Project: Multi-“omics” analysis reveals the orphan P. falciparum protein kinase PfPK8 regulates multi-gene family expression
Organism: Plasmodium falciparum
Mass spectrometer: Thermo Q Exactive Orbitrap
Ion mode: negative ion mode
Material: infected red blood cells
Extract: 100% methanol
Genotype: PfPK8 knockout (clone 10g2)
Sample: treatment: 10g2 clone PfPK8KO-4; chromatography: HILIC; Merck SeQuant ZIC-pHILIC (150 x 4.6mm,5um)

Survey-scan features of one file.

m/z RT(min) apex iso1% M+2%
537.833 26.33 3.7e5 - -
89.024 26.33 3.1e5 - -
560.316 26.33 2.6e5 - -
261.917 26.33 2.1e5 - -
228.968 26.33 1.7e5 - -
88.040 26.33 6.2e4 - -
580.814 26.34 1.6e5 - -
242.947 26.34 1.5e5 - -
1003.671 26.34 1.2e5 - -
727.779 26.34 6.2e4 - -
140.966 26.36 2.0e5 - -
206.928 26.36 1.4e5 - -
838.058 26.36 1.3e5 - -
184.950 26.36 1.3e5 - -
928.723 26.39 8.3e4 - -
792.245 26.39 7.7e4 - -
222.915 26.41 7.4e4 - -
754.416 26.41 7.0e4 - -
371.219 26.41 6.9e4 - -
732.429 26.41 6.6e4 - -
100.980 26.42 2.0e5 - -
100.978 26.42 1.9e5 - -
122.960 26.42 1.5e5 - -
144.964 26.42 6.3e4 - -
112.993 26.44 1.7e5 - -
156.943 26.46 8.4e4 - -
746.749 26.48 4.9e4 - -
336.888 26.53 8.0e4 23 -
450.842 26.53 6.7e4 - -
112.977 26.55 1.6e5 - -
303.903 26.55 8.7e4 24 -
417.856 26.55 7.2e4 - -
112.995 26.57 1.1e5 - -
356.885 26.57 9.6e4 22 -
364.873 26.57 8.4e4 - -
397.859 26.57 7.7e4 - -
409.867 26.57 6.8e4 - -
442.852 26.57 6.4e4 28 -
462.848 26.57 5.4e4 34 -
311.892 26.57 5.2e4 - -
250.921 26.58 8.0e4 26 -
291.895 26.58 7.8e4 - -
344.877 26.58 7.7e4 - -
246.930 26.58 6.9e4 14 17
408.855 26.60 8.2e4 - -
91.022 26.60 7.4e4 - -
375.869 26.60 5.8e4 - -
328.877 26.60 5.4e4 - -
112.999 26.60 5.1e4 - -
355.873 26.62 9.2e4 - -
522.806 26.62 7.7e4 - -
628.770 26.62 7.5e4 - -
500.819 26.62 6.9e4 - -
840.699 26.62 5.3e4 - -
94.993 26.62 5.0e4 - -
562.798 26.62 4.9e4 - -
394.850 26.62 4.7e4 - -
416.842 26.64 2.3e5 - -
456.834 26.64 8.8e4 - -
96.960 26.64 5.9e4 - -
310.878 26.66 2.4e5 - -
350.870 26.66 1.6e5 - -
472.808 26.66 4.7e4 - -
352.864 26.66 4.6e4 - -
244.906 26.67 2.9e5 - -
432.816 26.67 1.4e5 - -
366.844 26.67 1.1e5 - -
538.780 26.67 5.6e4 - -
516.793 26.67 5.2e4 - -
164.035 26.67 5.1e4 - -
326.851 26.70 1.7e5 - -
448.790 26.70 1.1e5 - -
260.880 26.72 2.1e5 - -
382.818 26.72 6.9e4 - -
304.870 26.72 5.7e4 - -
548.743 26.72 4.9e4 - -
342.825 26.73 1.7e5 - -
156.952 26.73 1.2e5 - -
464.764 26.73 9.1e4 - -
564.717 26.73 5.2e4 - -
442.781 26.73 5.0e4 - -
200.942 26.75 1.9e5 - -
96.970 26.75 1.4e5 - -
398.792 26.75 8.5e4 - -
480.737 26.75 8.4e4 - -
580.693 26.77 5.5e4 - -
458.756 26.79 6.9e4 - -
596.667 26.81 6.4e4 - -
138.942 26.82 4.4e5 - -
182.931 26.82 2.4e5 - -
658.668 26.82 6.0e4 - -
520.758 26.82 5.3e4 - -
634.624 26.82 5.0e4 - -
320.844 26.84 1.6e5 - -
420.801 26.84 9.6e4 - -
112.977 26.88 1.3e5 - -
282.888 26.88 4.6e4 - -
496.712 26.89 1.1e5 - -
134.970 26.89 8.0e4 - -
174.924 26.89 7.4e4 - -
160.928 26.89 6.7e4 - -
116.946 26.91 1.2e5 - -
414.766 26.91 9.5e4 - -
696.624 26.91 5.5e4 - -
876.555 26.91 4.6e4 - -
116.952 26.93 2.5e5 - -
276.854 26.93 2.4e5 - -
337.821 26.93 1.1e5 - -
714.597 26.93 9.9e4 - -
238.877 26.93 8.4e4 - -
598.733 26.93 8.3e4 - -
200.921 26.93 7.7e4 - -
360.798 26.93 7.6e4 - -
500.774 26.93 6.9e4 - -
282.866 26.93 5.5e4 - -
116.943 26.93 5.2e4 - -
182.910 26.94 2.3e5 - -
358.799 26.94 2.1e5 - -
130.975 26.94 1.5e5 - -
112.978 26.94 1.5e5 - -
278.852 26.94 7.4e4 - -
814.554 26.94 7.1e4 - -
555.709 26.94 6.9e4 - -
556.709 26.94 6.7e4 - -
440.771 26.94 6.6e4 - -
776.599 26.94 6.1e4 - -
244.911 26.94 5.5e4 - -
852.509 26.94 5.4e4 - -
498.710 26.94 5.1e4 - -
296.824 26.94 5.1e4 - -
888.469 26.94 4.9e4 - -
536.730 26.96 3.7e5 - -
674.643 26.96 2.5e5 30 -
574.686 26.96 2.4e5 41 50
139.976 26.96 2.2e5 - -
612.642 26.96 2.0e5 - -
218.914 26.96 1.6e5 - -
240.857 26.96 1.6e5 - -
360.862 26.96 1.5e5 - -
638.685 26.96 1.4e5 - -
242.895 26.96 1.2e5 - -
614.640 26.96 1.2e5 - -
524.708 26.96 1.1e5 - -
652.597 26.96 9.7e4 - -
156.939 26.96 8.6e4 - -
378.770 26.96 7.3e4 - -
774.599 26.96 7.1e4 - -
112.998 26.96 6.9e4 - -
655.666 26.96 5.7e4 - -
593.665 26.96 5.7e4 - -
434.737 26.96 4.7e4 - -
678.642 26.96 4.7e4 - -
294.826 26.98 4.2e5 - -
474.729 26.98 3.9e5 14 41
512.685 26.98 3.8e5 - -
514.683 26.98 1.9e5 - -
538.729 26.98 1.8e5 - -
498.774 26.98 1.5e5 - -
712.599 26.98 1.5e5 40 -
650.597 26.98 1.2e5 - -
95.986 26.98 1.2e5 - -
98.949 26.98 1.1e5 - -
160.972 26.98 8.6e4 - -
568.652 26.98 8.4e4 - -
320.823 26.98 7.9e4 - -
812.556 26.98 7.7e4 - -
850.510 26.98 7.7e4 - -
625.665 26.98 6.7e4 56 -
890.466 26.98 5.0e4 - -
516.683 26.98 4.6e4 - -
432.738 26.99 2.2e5 - -
392.784 26.99 1.1e5 - -
256.870 26.99 1.1e5 - -
736.644 26.99 1.0e5 - -
525.708 26.99 8.8e4 45 -
340.814 26.99 7.4e4 - -
750.555 26.99 6.9e4 - -
752.554 26.99 6.1e4 - -
738.643 26.99 6.0e4 - -
606.687 26.99 5.8e4 - -
172.926 27.01 3.7e5 - -
636.688 27.01 2.3e5 18 -
676.641 27.01 1.6e5 - -
172.917 27.01 7.2e4 - -
836.600 27.01 7.2e4 - -
506.730 27.01 7.1e4 - -
146.953 27.01 5.1e4 - -
455.752 27.01 5.1e4 - -
698.689 27.01 4.7e4 - -
102.963 27.03 6.5e4 - -
624.666 27.03 5.8e4 - -
788.512 27.03 5.5e4 - -
116.975 27.05 7.7e4 - -
874.557 27.05 4.6e4 - -
116.968 27.06 3.9e5 - -
160.963 27.06 2.1e5 - -
236.886 27.06 1.2e5 - -
154.929 27.06 7.0e4 - -
486.752 27.06 5.4e4 - -
838.599 27.06 4.9e4 - -
